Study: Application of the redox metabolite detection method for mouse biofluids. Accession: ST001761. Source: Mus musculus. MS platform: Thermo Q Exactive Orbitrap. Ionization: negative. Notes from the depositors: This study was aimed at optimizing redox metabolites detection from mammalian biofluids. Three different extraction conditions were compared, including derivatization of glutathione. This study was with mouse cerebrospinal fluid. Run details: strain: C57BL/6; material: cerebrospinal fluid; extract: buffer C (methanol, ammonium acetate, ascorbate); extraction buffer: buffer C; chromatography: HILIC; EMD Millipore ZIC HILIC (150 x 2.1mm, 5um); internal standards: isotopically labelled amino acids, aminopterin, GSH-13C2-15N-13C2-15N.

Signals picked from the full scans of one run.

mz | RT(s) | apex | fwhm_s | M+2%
133.066 | 875 | 1.8e4 | 9 | -
93.035 | 877 | 1.5e5 | 181 | -
262.908 | 877 | 1.0e5 | 328 | -
93.019 | 877 | 3.5e4 | 26 | -
121.041 | 877 | 2.4e4 | 36 | -
350.870 | 877 | 2.4e4 | 6 | -
74.991 | 878 | 6.7e4 | 155 | -
129.039 | 878 | 2.1e4 | 14 | -
172.917 | 878 | 1.9e4 | 6 | -
190.919 | 878 | 1.8e4 | 18 | -
134.047 | 880 | 3.0e4 | 26 | -
126.020 | 880 | 2.9e4 | 54 | -
212.002 | 880 | 2.3e4 | 20 | -
125.024 | 880 | 2.0e4 | 50 | -
125.097 | 880 | 1.9e4 | 17 | -
123.009 | 880 | 1.8e4 | 12 | -
201.113 | 883 | 2.0e4 | 15 | -
336.899 | 883 | 1.9e4 | 5 | -
130.023 | 883 | 1.9e4 | 47 | -
131.083 | 884 | 4.2e4 | 26 | -
195.086 | 884 | 3.8e4 | 24 | -
205.095 | 884 | 3.6e4 | 26 | -
220.147 | 884 | 3.4e4 | 9 | -
138.094 | 884 | 3.0e4 | 18 | -
142.999 | 884 | 2.4e4 | 5 | -
169.087 | 887 | 3.4e4 | 36 | -
107.050 | 887 | 2.9e4 | 191 | -
235.079 | 887 | 2.0e4 | 15 | -
112.040 | 887 | 2.0e4 | 24 | -
141.056 | 887 | 1.8e4 | 12 | -
96.977 | 889 | 6.5e4 | 14 | -
396.961 | 889 | 6.1e4 | 9 | -
351.057 | 889 | 2.5e4 | 5 | -
127.040 | 889 | 2.0e4 | 51 | -
112.004 | 889 | 1.8e4 | 12 | -
88.988 | 890 | 2.2e4 | 8 | -
133.066 | 890 | 2.2e4 | 15 | -
130.051 | 890 | 2.1e4 | 21 | -
268.924 | 890 | 1.8e4 | 8 | -
157.051 | 892 | 2.1e4 | 9 | -
199.000 | 892 | 1.9e4 | 6 | -
310.902 | 892 | 1.9e4 | 8 | -
400.869 | 893 | 2.8e4 | 9 | -
344.853 | 893 | 2.4e4 | 6 | -
119.035 | 895 | 2.1e4 | 20 | -
221.182 | 895 | 1.9e4 | 17 | -
154.999 | 895 | 1.9e4 | 14 | -
125.900 | 895 | 1.8e4 | 26 | -
96.960 | 895 | 1.8e4 | 11 | -
155.947 | 897 | 2.2e4 | 36 | -
212.002 | 897 | 2.0e4 | 39 | -
244.906 | 898 | 4.7e4 | 191 | -
235.121 | 898 | 4.0e4 | 161 | -
199.134 | 898 | 2.1e4 | 32 | -
306.985 | 900 | 5.2e4 | 6 | -
332.062 | 900 | 3.4e4 | 6 | -
132.868 | 900 | 3.2e4 | 21 | -
134.047 | 900 | 3.1e4 | 6 | -
209.030 | 900 | 2.4e4 | 47 | -
297.883 | 900 | 2.1e4 | 6 | -
133.014 | 900 | 2.0e4 | 33 | -
166.015 | 900 | 2.0e4 | 48 | -
220.936 | 901 | 3.5e4 | 10 | -
194.906 | 901 | 2.9e4 | 15 | -
316.894 | 901 | 2.1e4 | 6 | -
159.103 | 901 | 1.9e4 | 11 | -
267.233 | 903 | 2.1e4 | 6 | -
298.047 | 904 | 2.0e4 | 9 | -
148.962 | 906 | 3.2e4 | 32 | -
113.061 | 906 | 2.9e4 | 96 | -
148.033 | 906 | 2.3e4 | 17 | -
288.887 | 906 | 2.0e4 | 7 | -
149.061 | 906 | 2.0e4 | 18 | -
158.976 | 906 | 2.0e4 | 47 | -
172.917 | 906 | 1.8e4 | 12 | -
396.961 | 907 | 7.7e4 | 7 | -
169.098 | 907 | 2.0e4 | 39 | -
367.052 | 907 | 2.0e4 | 5 | -
332.063 | 908 | 3.7e4 | 3 | -
364.991 | 908 | 2.5e4 | 6 | -
94.993 | 909 | 1.4e5 | 120 | -
177.029 | 909 | 7.3e4 | 8 | -
295.885 | 909 | 2.7e4 | 5 | -
96.985 | 909 | 2.3e4 | 39 | -
93.018 | 909 | 2.2e4 | 9 | -
166.023 | 909 | 2.1e4 | 14 | -
108.046 | 909 | 1.8e4 | 15 | -
134.047 | 910 | 2.6e4 | 11 | -
196.936 | 910 | 2.1e4 | 57 | -
125.097 | 910 | 1.8e4 | 14 | -
153.092 | 912 | 2.1e4 | 92 | -
190.919 | 912 | 2.0e4 | 41 | -
157.051 | 912 | 2.0e4 | 17 | -
123.045 | 912 | 1.9e4 | 26 | -
165.997 | 913 | 2.2e4 | 12 | -
96.977 | 915 | 5.8e4 | 6 | -
152.989 | 915 | 2.4e4 | 69 | -
306.985 | 916 | 8.8e4 | 5 | -
257.981 | 916 | 4.8e4 | 3 | -
177.029 | 916 | 4.0e4 | 12 | -
